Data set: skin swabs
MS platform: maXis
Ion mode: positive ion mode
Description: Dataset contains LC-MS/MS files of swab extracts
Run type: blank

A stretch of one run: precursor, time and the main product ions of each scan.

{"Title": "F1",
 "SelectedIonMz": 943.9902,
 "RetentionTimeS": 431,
 "peak_mz": [943.984, 257.223, 483.139, 647.454, 666.846, 551.039, 297.043, 646.518, 789.355, 940.781, 826.711, 173.130, 709.985, 426.678],
 "height": [100, 46, 24, 20, 20, 19, 18, 16, 16, 16, 16, 15, 14, 13]}

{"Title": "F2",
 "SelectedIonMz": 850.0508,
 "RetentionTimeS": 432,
 "peak_mz": [808.001, 850.044, 809.037, 451.954, 583.981, 251.920, 532.677, 350.819, 382.827, 234.837, 644.902, 389.928, 173.994, 299.922],
 "height": [100, 29, 25, 16, 11, 10, 10, 9, 9, 8, 8, 8, 7, 7]}

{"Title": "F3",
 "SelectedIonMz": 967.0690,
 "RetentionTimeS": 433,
 "peak_mz": [922.008, 253.103, 255.210, 241.159, 392.121, 576.566, 790.074, 963.511, 924.005, 537.905, 927.013, 922.991, 637.253, 321.930],
 "height": [100, 22, 17, 16, 16, 13, 13, 13, 12, 12, 12, 11, 10, 10]}

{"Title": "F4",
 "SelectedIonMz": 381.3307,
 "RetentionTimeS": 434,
 "peak_mz": [381.333, 379.269, 111.115, 340.232, 111.049, 113.016, 286.067, 281.905, 303.222, 328.734, 256.815, 326.740, 360.337],
 "height": [100, 26, 24, 24, 22, 21, 19, 16, 14, 14, 13, 12, 7]}

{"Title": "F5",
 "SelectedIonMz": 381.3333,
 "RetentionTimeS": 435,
 "peak_mz": [381.329, 339.234, 219.179, 164.919, 125.001, 267.870],
 "height": [100, 17, 9, 8, 6, 6]}

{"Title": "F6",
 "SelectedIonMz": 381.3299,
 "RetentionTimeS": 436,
 "peak_mz": [381.328, 339.237, 316.971, 153.166, 138.903, 221.250],
 "height": [100, 13, 12, 10, 9, 2]}

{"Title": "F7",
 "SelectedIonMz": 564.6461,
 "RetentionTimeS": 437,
 "peak_mz": [564.643, 509.839, 375.092, 552.205, 80.947, 326.798, 305.251, 299.298, 561.487, 329.977, 441.309, 528.760, 397.251, 436.961],
 "height": [100, 2, 2, 2, 2, 1, 1, 1, 1, 1, 1, 1, 1, 1]}

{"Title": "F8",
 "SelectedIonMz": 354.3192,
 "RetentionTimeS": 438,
 "peak_mz": [354.316, 331.304, 313.291, 332.304, 131.089, 77.007, 117.074, 187.154, 107.049, 315.294, 295.282, 271.131, 188.124, 130.071],
 "height": [100, 93, 24, 21, 14, 12, 12, 11, 10, 9, 9, 9, 9, 8]}

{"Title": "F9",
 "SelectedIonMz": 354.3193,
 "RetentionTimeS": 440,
 "peak_mz": [354.321, 331.304, 295.289, 313.286, 113.077, 129.072, 332.297, 83.089, 102.045, 95.084, 243.216, 236.099, 331.394, 329.885],
 "height": [100, 66, 16, 14, 13, 12, 11, 10, 8, 7, 7, 6, 6, 6]}

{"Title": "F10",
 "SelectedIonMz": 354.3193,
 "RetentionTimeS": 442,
 "peak_mz": [354.319, 331.300, 332.301, 352.355, 313.298, 99.062, 336.304, 336.358, 141.000, 226.100, 113.078, 295.267, 246.162, 139.081],
 "height": [100, 47, 19, 10, 9, 8, 7, 7, 6, 6, 6, 6, 6, 6]}

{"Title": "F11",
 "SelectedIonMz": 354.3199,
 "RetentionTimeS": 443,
 "peak_mz": [354.319, 331.305, 99.060, 332.308, 313.296, 113.077, 268.253, 140.099, 112.068, 114.071, 121.067, 317.067, 89.043, 313.261],
 "height": [100, 24, 20, 20, 19, 13, 10, 9, 9, 9, 8, 8, 7, 7]}

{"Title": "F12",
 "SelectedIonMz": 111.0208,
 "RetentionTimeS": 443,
 "peak_mz": [99.512, 90.506, 98.511, 88.004, 108.519, 99.460, 91.374, 100.013],
 "height": [100, 63, 49, 43, 31, 20, 8, 4]}

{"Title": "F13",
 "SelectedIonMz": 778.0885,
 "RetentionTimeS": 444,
 "peak_mz": [693.988, 449.953, 778.077, 337.936, 736.042, 643.988, 360.962, 298.811, 250.891, 248.921, 270.922, 491.021, 332.220, 338.944],
 "height": [100, 27, 26, 20, 18, 18, 17, 16, 15, 14, 13, 13, 13, 12]}

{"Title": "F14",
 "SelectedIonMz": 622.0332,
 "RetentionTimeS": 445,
 "peak_mz": [622.029, 540.004, 478.001, 287.946, 351.955, 331.954, 290.927, 125.087, 201.166, 540.047, 310.926, 540.990, 245.930, 225.930],
 "height": [100, 16, 7, 6, 6, 5, 5, 5, 5, 4, 4, 4, 4, 4]}

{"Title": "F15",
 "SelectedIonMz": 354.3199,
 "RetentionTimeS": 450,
 "peak_mz": [354.318, 331.305, 313.297, 332.310, 314.301, 213.110, 333.305, 101.041, 131.091, 147.078, 113.074, 167.177, 107.969, 306.878],
 "height": [100, 45, 26, 24, 11, 10, 9, 9, 9, 8, 8, 8, 8, 8]}

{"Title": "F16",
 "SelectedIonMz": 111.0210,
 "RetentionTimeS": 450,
 "peak_mz": [99.015, 78.000, 111.017, 90.947],
 "height": [100, 83, 74, 68]}

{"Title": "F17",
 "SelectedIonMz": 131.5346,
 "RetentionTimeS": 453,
 "peak_mz": [111.021, 112.018, 119.010, 121.963],
 "height": [100, 16, 15, 3]}

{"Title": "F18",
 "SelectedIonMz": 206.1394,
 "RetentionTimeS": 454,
 "peak_mz": [206.141, 188.814, 188.257],
 "height": [100, 12, 8]}

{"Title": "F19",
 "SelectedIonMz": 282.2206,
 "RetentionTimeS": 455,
 "peak_mz": [282.224, 211.135, 259.894],
 "height": [100, 12, 11]}

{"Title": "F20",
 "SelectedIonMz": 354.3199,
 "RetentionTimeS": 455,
 "peak_mz": [331.302, 354.320, 99.063, 313.288, 295.288, 161.102, 332.300, 111.117, 300.033, 314.293, 337.327, 333.301, 117.062, 102.043],
 "height": [100, 91, 19, 11, 8, 8, 8, 7, 7, 7, 7, 7, 6, 6]}

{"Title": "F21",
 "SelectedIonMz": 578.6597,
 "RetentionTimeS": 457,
 "peak_mz": [578.658, 221.091, 479.003, 298.341, 369.718, 544.823, 533.904, 535.822, 299.354, 328.746, 191.007, 189.164, 559.850, 502.804],
 "height": [100, 10, 9, 9, 8, 8, 8, 8, 7, 7, 6, 6, 5, 5]}

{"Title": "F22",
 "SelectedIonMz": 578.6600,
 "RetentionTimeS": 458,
 "peak_mz": [578.662, 251.208, 523.841, 320.073, 542.960, 520.714, 256.831, 482.562, 469.096, 576.421, 574.903, 487.311, 448.944, 574.517],
 "height": [100, 12, 12, 11, 11, 11, 10, 10, 9, 8, 8, 7, 5, 5]}

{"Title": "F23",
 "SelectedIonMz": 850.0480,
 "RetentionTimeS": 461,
 "peak_mz": [808.002, 850.056, 675.969, 583.979, 809.000, 655.968, 582.722, 471.971, 580.976, 475.374, 319.946, 287.003, 411.916, 361.051],
 "height": [100, 55, 29, 21, 18, 15, 13, 12, 12, 12, 12, 12, 12, 11]}

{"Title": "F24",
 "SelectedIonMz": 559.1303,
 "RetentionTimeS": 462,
 "peak_mz": [559.132, 373.101, 357.068, 225.063, 306.998, 198.870, 283.028, 268.774, 224.059, 223.091, 355.068, 358.030, 383.200, 269.277],
 "height": [100, 15, 13, 9, 8, 8, 7, 7, 7, 7, 7, 6, 6, 6]}

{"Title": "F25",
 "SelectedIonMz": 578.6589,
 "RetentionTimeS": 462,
 "peak_mz": [578.662, 559.289, 326.389, 550.017, 327.392, 384.330, 301.059, 504.098, 562.468, 576.067, 371.100, 561.467, 400.056, 221.229],
 "height": [100, 15, 12, 9, 8, 8, 8, 8, 8, 7, 6, 6, 6, 4]}

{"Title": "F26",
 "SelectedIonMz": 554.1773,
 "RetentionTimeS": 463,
 "peak_mz": [371.101, 372.100, 355.071, 223.065, 266.999, 299.068, 281.059, 224.062, 373.095, 225.040, 356.072, 248.989, 265.025, 297.088],
 "height": [100, 48, 36, 32, 30, 21, 19, 19, 17, 14, 13, 12, 12, 12]}

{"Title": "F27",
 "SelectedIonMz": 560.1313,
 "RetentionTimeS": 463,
 "peak_mz": [560.133, 521.152, 268.992, 223.053, 254.824, 227.035, 239.091, 330.928, 421.369, 360.824, 507.272, 552.461, 358.068, 373.106],
 "height": [100, 18, 14, 12, 12, 11, 11, 11, 10, 8, 8, 7, 7, 4]}

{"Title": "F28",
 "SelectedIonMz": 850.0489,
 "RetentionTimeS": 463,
 "peak_mz": [808.006, 809.007, 850.052, 480.962, 655.971, 809.988, 520.310, 327.983, 509.246, 491.963, 543.954, 583.962, 309.019, 317.943],
 "height": [100, 17, 14, 9, 8, 8, 7, 7, 7, 7, 7, 6, 6, 6]}

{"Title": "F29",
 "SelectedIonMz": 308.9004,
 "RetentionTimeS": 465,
 "peak_mz": [308.896, 255.864, 168.874, 191.048, 240.943, 97.063, 164.878, 254.878, 80.945, 155.133],
 "height": [100, 60, 59, 50, 50, 47, 43, 37, 36, 35]}

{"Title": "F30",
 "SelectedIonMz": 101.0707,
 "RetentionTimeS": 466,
 "peak_mz": [101.073, 100.077, 101.053],
 "height": [100, 22, 22]}

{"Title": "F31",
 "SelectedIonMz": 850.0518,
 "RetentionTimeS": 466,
 "peak_mz": [807.995, 850.048, 808.047, 808.988, 288.000, 675.979, 515.996, 264.065, 344.783, 695.994, 339.946, 434.105, 762.078, 814.917],
 "height": [100, 53, 39, 30, 23, 18, 16, 15, 13, 13, 12, 11, 11, 10]}

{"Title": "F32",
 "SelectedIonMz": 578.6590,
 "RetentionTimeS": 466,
 "peak_mz": [578.660, 549.498, 241.186, 254.880, 107.963, 493.735, 303.776, 399.321, 460.695],
 "height": [100, 14, 9, 9, 8, 7, 6, 5, 5]}

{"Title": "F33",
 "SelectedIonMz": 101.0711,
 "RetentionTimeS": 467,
 "peak_mz": [101.071, 79.014, 91.994],
 "height": [100, 19, 13]}

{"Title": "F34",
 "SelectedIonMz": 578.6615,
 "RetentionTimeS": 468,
 "peak_mz": [578.666, 575.396, 299.350, 282.295, 539.052, 275.908, 430.669, 403.699, 518.813, 506.737, 559.791, 499.876, 536.701, 458.797],
 "height": [100, 13, 12, 10, 10, 9, 8, 8, 7, 7, 7, 6, 6, 6]}

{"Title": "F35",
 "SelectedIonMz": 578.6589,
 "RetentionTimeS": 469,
 "peak_mz": [578.661, 298.352, 80.952, 337.105, 384.369, 426.836, 326.782, 316.772, 576.300, 324.358, 384.334, 517.663],
 "height": [100, 16, 10, 8, 8, 8, 8, 7, 7, 6, 6, 5]}

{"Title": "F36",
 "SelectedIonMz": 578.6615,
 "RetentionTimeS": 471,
 "peak_mz": [578.656, 124.091, 411.043, 556.732, 473.340, 444.659, 505.873, 333.903, 245.893, 198.859, 411.098],
 "height": [100, 10, 9, 9, 8, 7, 7, 7, 7, 6, 4]}

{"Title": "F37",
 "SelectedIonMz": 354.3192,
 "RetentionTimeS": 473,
 "peak_mz": [354.320, 331.303, 313.294, 332.308, 153.161, 131.088, 97.038, 113.077, 333.306, 191.137, 175.111, 331.914, 295.283, 111.061],
 "height": [100, 98, 49, 24, 9, 8, 7, 6, 6, 6, 6, 5, 5, 4]}

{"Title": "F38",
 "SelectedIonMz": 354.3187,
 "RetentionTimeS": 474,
 "peak_mz": [354.319, 331.302, 332.302, 313.292, 147.092, 333.306, 295.290, 99.063, 113.076, 129.081, 225.167, 265.835, 75.027, 213.204],
 "height": [100, 79, 27, 17, 7, 7, 7, 6, 5, 4, 4, 4, 3, 3]}

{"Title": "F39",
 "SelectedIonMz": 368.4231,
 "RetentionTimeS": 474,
 "peak_mz": [101.071, 177.103, 80.956, 129.053, 187.897, 346.860, 366.190, 293.175, 256.214, 277.032, 324.931, 342.050, 310.310, 302.898],
 "height": [100, 86, 84, 81, 79, 78, 75, 72, 57, 48, 44, 40, 39, 28]}

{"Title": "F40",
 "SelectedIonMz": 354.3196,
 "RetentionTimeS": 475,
 "peak_mz": [331.304, 354.320, 313.292, 332.307, 140.091, 295.286, 314.295, 334.982, 315.292, 313.338, 154.104, 215.180, 338.313, 159.118],
 "height": [100, 98, 31, 28, 16, 14, 11, 10, 9, 8, 7, 7, 7, 7]}

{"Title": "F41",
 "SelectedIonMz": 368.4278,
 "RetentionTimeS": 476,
 "peak_mz": [368.425, 80.949, 281.273, 139.155, 366.299, 133.982, 229.103, 281.107, 327.122, 193.193],
 "height": [100, 13, 12, 12, 12, 9, 9, 8, 8, 7]}

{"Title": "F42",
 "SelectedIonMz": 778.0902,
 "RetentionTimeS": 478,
 "peak_mz": [693.991, 778.091, 737.048, 228.911, 340.167, 541.971, 226.930, 280.266, 383.283, 688.552, 349.209, 620.148, 561.972, 577.095],
 "height": [100, 27, 22, 15, 13, 11, 11, 11, 11, 10, 10, 9, 8, 8]}

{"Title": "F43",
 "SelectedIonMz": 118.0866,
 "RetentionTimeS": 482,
 "peak_mz": [118.087, 118.063, 118.169],
 "height": [100, 11, 4]}

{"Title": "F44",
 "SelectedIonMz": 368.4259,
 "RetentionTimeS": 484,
 "peak_mz": [368.421, 319.304, 336.325, 353.285, 366.366, 135.117, 80.950, 299.839, 140.904, 337.321, 200.859, 242.845, 317.825, 365.163],
 "height": [100, 28, 16, 13, 12, 12, 9, 9, 8, 7, 6, 6, 6, 5]}

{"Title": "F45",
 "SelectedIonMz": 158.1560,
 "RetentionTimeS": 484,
 "peak_mz": [117.948],
 "height": [100]}

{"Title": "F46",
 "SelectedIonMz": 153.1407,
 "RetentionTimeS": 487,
 "peak_mz": [153.139, 93.072],
 "height": [100, 28]}

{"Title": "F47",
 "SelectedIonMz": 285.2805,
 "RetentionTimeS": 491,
 "peak_mz": [285.284, 215.889, 261.897, 123.114, 139.103, 245.873, 113.110],
 "height": [100, 29, 18, 18, 15, 12, 3]}

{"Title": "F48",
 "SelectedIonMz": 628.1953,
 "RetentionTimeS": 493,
 "peak_mz": [371.100, 355.072, 445.122, 267.000, 299.067, 281.048, 356.069, 373.096, 268.982, 224.067, 372.111, 429.096, 285.010, 446.123],
 "height": [100, 44, 30, 27, 24, 24, 22, 20, 20, 19, 19, 17, 13, 13]}

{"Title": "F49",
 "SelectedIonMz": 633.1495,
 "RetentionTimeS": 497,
 "peak_mz": [633.150, 284.052, 299.084, 374.116, 175.152, 355.070, 241.108, 387.899, 519.253, 244.841, 360.078, 245.149, 224.077, 356.072],
 "height": [100, 39, 32, 31, 28, 25, 24, 24, 24, 22, 21, 21, 19, 18]}

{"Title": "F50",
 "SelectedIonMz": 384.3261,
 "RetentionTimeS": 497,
 "peak_mz": [384.329, 382.436, 369.371, 338.340, 267.077, 379.250, 239.116, 344.316, 246.139, 360.337, 382.325],
 "height": [100, 33, 25, 24, 20, 19, 18, 18, 12, 11, 4]}

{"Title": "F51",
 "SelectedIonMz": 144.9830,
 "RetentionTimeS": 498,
 "peak_mz": [121.966, 144.981, 131.964, 117.981, 116.071, 103.954, 133.956],
 "height": [100, 90, 68, 16, 15, 8, 4]}

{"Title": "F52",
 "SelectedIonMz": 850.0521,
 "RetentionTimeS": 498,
 "peak_mz": [807.996, 850.047, 809.020, 675.982, 190.899, 636.112, 655.983, 411.936, 543.956, 812.662, 575.890, 324.877, 411.960, 695.995],
 "height": [100, 32, 30, 15, 12, 10, 10, 10, 9, 8, 7, 7, 7, 7]}

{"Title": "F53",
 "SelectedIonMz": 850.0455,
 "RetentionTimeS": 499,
 "peak_mz": [808.004, 850.050, 808.996, 675.986, 563.971, 807.928, 584.977, 250.913, 247.004, 471.963, 245.933, 304.926, 227.931, 314.976],
 "height": [100, 44, 28, 20, 11, 9, 9, 8, 8, 7, 7, 7, 6, 6]}

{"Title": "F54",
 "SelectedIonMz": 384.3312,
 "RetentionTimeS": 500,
 "peak_mz": [384.328, 121.030, 126.105, 325.305, 340.868, 341.035, 381.811, 190.056, 321.311, 290.945, 341.204, 382.358],
 "height": [100, 29, 27, 17, 16, 14, 14, 14, 14, 13, 12, 8]}

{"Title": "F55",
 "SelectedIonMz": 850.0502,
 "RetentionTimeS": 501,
 "peak_mz": [808.003, 850.060, 809.010, 563.965, 675.974, 319.930, 461.845, 635.962, 360.328, 367.058, 434.342, 221.938, 359.963, 694.003],
 "height": [100, 33, 25, 21, 21, 14, 12, 12, 12, 11, 11, 10, 9, 9]}

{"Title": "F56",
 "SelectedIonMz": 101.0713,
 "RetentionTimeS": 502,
 "peak_mz": [101.070, 92.359],
 "height": [100, 5]}

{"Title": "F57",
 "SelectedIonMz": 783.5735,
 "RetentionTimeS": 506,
 "peak_mz": [393.297, 413.266, 394.296, 414.258, 415.268, 672.042, 525.848, 454.296, 738.071, 359.026, 412.108, 697.099, 413.325, 524.950],
 "height": [100, 39, 19, 11, 10, 7, 6, 6, 6, 5, 5, 5, 5, 5]}

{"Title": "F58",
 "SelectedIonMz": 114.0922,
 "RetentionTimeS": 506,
 "peak_mz": [114.091, 113.117, 113.648],
 "height": [100, 17, 2]}

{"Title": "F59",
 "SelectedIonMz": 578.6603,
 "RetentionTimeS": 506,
 "peak_mz": [578.657, 323.226, 529.901, 393.313, 319.874, 326.369, 540.397, 408.986, 207.154, 310.301, 537.536, 171.025, 239.012, 258.891],
 "height": [100, 6, 5, 5, 4, 4, 4, 4, 4, 4, 4, 3, 3, 3]}

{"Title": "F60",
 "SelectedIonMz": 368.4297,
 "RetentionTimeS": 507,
 "peak_mz": [368.425, 129.053, 147.065, 101.059, 259.196, 306.819, 256.025, 111.045, 157.119, 241.190, 324.364, 227.103],
 "height": [100, 36, 36, 35, 24, 18, 15, 15, 13, 12, 12, 10]}
